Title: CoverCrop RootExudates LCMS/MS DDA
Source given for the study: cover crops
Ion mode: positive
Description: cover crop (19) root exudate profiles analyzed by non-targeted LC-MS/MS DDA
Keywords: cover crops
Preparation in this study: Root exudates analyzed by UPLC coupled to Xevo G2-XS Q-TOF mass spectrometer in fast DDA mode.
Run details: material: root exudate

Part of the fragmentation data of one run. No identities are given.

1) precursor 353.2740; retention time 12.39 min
Very strong, above 50% of base peak:
312.3217
Strong, 15-50%:
103.0837, 111.0800, 116.0958, 157.0914, 164.8792, 247.2465, 296.1428, 313.3297, 339.2927

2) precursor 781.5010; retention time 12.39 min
Very strong, above 50% of base peak:
781.5097
Weak, below 4%:
117.0553, 215.1638, 233.1801, 266.1511, 292.7057, 576.5128, 618.4510, 737.4158, 746.3954

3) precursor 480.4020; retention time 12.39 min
Very strong, above 50% of base peak:
133.0851
Strong, 15-50%:
89.0586, 177.1090, 239.1513, 318.1663, 397.2121, 399.1975, 436.2412, 436.2545
Medium, 4-15%:
367.1465

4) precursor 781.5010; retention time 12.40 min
Very strong, above 50% of base peak:
781.5060
Medium, 4-15%:
367.2451, 737.4377, 759.4792, 767.8802
Weak, below 4%:
503.3086, 557.4922, 572.8517, 724.9465, 746.2192

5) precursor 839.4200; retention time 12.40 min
Very strong, above 50% of base peak:
839.4213
Weak, below 4%:
179.1131, 306.2079, 357.9533, 471.2517, 576.9255, 728.1269, 733.5563, 757.9619, 760.8707

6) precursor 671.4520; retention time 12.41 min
Very strong, above 50% of base peak:
671.4448
Strong, 15-50%:
227.1297, 397.2254, 415.2368, 483.3588, 483.3751
Medium, 4-15%:
125.0960, 171.0977, 653.4573, 653.4913

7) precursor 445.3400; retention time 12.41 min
Very strong, above 50% of base peak:
107.0475, 121.0591, 151.0745, 159.9967, 233.1829, 311.0723, 341.0293, 405.2231, 405.2400, 411.0865

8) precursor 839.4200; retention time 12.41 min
Very strong, above 50% of base peak:
839.4169
Weak, below 4%:
175.1346, 280.1703, 637.3878, 704.1157, 722.5137, 754.3715, 783.9868, 790.4907, 799.4525

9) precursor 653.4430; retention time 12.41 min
Very strong, above 50% of base peak:
117.1033, 125.0993, 171.1007, 171.1100, 227.1218, 397.2165, 397.2316, 465.3630, 612.4090
Strong, 15-50%:
465.3500

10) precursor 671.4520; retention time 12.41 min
Very strong, above 50% of base peak:
397.2255
Strong, 15-50%:
165.0936, 227.1300, 415.2316, 415.2473, 416.2321, 483.3714, 653.4528, 653.4880, 654.4583

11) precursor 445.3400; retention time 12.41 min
Very strong, above 50% of base peak:
84.0512, 404.2761, 405.2958
Strong, 15-50%:
109.1112, 174.0262, 274.1357, 277.1866, 303.1676, 347.3291, 405.3340

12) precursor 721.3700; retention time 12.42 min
Very strong, above 50% of base peak:
721.3803
Weak, below 4%:
269.0490, 305.2117, 329.2080, 532.4671, 562.8542, 620.3718, 642.5229, 650.6977, 704.4552

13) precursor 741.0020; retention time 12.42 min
Very strong, above 50% of base peak:
59.0576, 115.0762, 133.0829, 157.0901, 175.1340, 186.1207, 193.1304, 211.1303, 243.1644, 437.2646

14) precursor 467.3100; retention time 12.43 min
Very strong, above 50% of base peak:
427.3148
Strong, 15-50%:
123.1156, 137.1339, 215.0453, 215.0576, 348.3283, 349.3278, 385.1887, 422.4579, 427.2487

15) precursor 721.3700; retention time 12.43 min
Very strong, above 50% of base peak:
257.2270, 273.1545, 505.1278, 575.3837, 620.3894, 694.7866
Strong, 15-50%:
355.2209, 477.4842, 580.5057, 685.4605

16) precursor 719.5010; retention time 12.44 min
Very strong, above 50% of base peak:
719.5035
Strong, 15-50%:
175.1411, 215.1434, 578.5115
Medium, 4-15%:
117.0940, 131.0669, 159.1407, 186.1254, 390.2623, 708.8013

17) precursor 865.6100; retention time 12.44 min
Very strong, above 50% of base peak:
865.6226
Medium, 4-15%:
280.1941
Weak, below 4%:
85.0996, 159.1369, 295.1868, 637.5980, 641.8854, 831.5189, 832.5781, 843.9987

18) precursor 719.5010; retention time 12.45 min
Very strong, above 50% of base peak:
115.0726, 131.0631, 131.0720, 255.1530, 265.1093, 327.1243, 577.5522, 578.5225, 635.7551, 685.4630

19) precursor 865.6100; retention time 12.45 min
Very strong, above 50% of base peak:
159.1431, 175.1335, 332.2282, 736.4818
Strong, 15-50%:
117.0885, 295.1870, 376.3889, 660.4512, 722.0302, 831.5604

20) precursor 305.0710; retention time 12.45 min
Very strong, above 50% of base peak:
92.0591, 109.0829, 117.0331, 152.1074, 220.1169, 235.1389, 291.1135
Strong, 15-50%:
188.1505, 250.1151, 265.1489

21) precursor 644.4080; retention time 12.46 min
Very strong, above 50% of base peak:
644.4053
Strong, 15-50%:
113.0665, 322.9313, 336.2646, 352.2808, 596.4777, 596.7193, 612.4164, 631.9196, 641.3223

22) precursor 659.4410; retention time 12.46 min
Very strong, above 50% of base peak:
152.1178, 275.0940, 427.3154, 443.3304, 491.2652, 511.3961, 538.8695, 545.3573, 636.0801, 636.4182

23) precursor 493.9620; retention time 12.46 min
Very strong, above 50% of base peak:
453.3361
Medium, 4-15%:
147.0847, 347.1103, 363.3143, 369.3021, 427.3158, 453.1227, 454.3264, 454.3478, 476.3667

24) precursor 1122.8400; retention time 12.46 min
Very strong, above 50% of base peak:
101.0575
Strong, 15-50%:
101.0668, 117.0991, 201.1409, 217.1493, 275.1815, 333.2330, 466.0908, 777.6357, 996.6432

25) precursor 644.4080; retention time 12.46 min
Very strong, above 50% of base peak:
644.4115
Strong, 15-50%:
133.0870, 208.1460, 316.9979, 353.2148, 361.2268, 395.9555, 435.3710, 517.3332, 599.4085

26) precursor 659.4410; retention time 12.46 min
Very strong, above 50% of base peak:
659.4451
Strong, 15-50%:
175.1372, 402.2661, 409.2646, 543.4121
Medium, 4-15%:
249.9519, 273.1062, 399.2921, 435.2726, 551.8303

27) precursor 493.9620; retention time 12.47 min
Very strong, above 50% of base peak:
453.3402
Strong, 15-50%:
454.3342
Medium, 4-15%:
177.1724, 290.2545, 369.3038, 383.3146, 395.2944, 454.3784
Weak, below 4%:
178.0410, 359.1063

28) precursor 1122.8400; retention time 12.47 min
Very strong, above 50% of base peak:
101.0610, 217.1395, 217.1496, 1099.9590
Strong, 15-50%:
159.1125, 234.1755, 666.4548, 677.0701, 823.6588, 1105.5693

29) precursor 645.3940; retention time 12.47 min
Very strong, above 50% of base peak:
611.9133, 612.4111
Strong, 15-50%:
131.0733, 157.1714, 193.1096, 193.1357, 291.2171, 612.8974, 640.4203
Medium, 4-15%:
627.4883

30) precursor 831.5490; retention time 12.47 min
Very strong, above 50% of base peak:
831.5488
Medium, 4-15%:
355.0692, 429.0955
Weak, below 4%:
99.0840, 221.0827, 334.2400, 355.0844, 371.2371, 430.1071, 751.0097
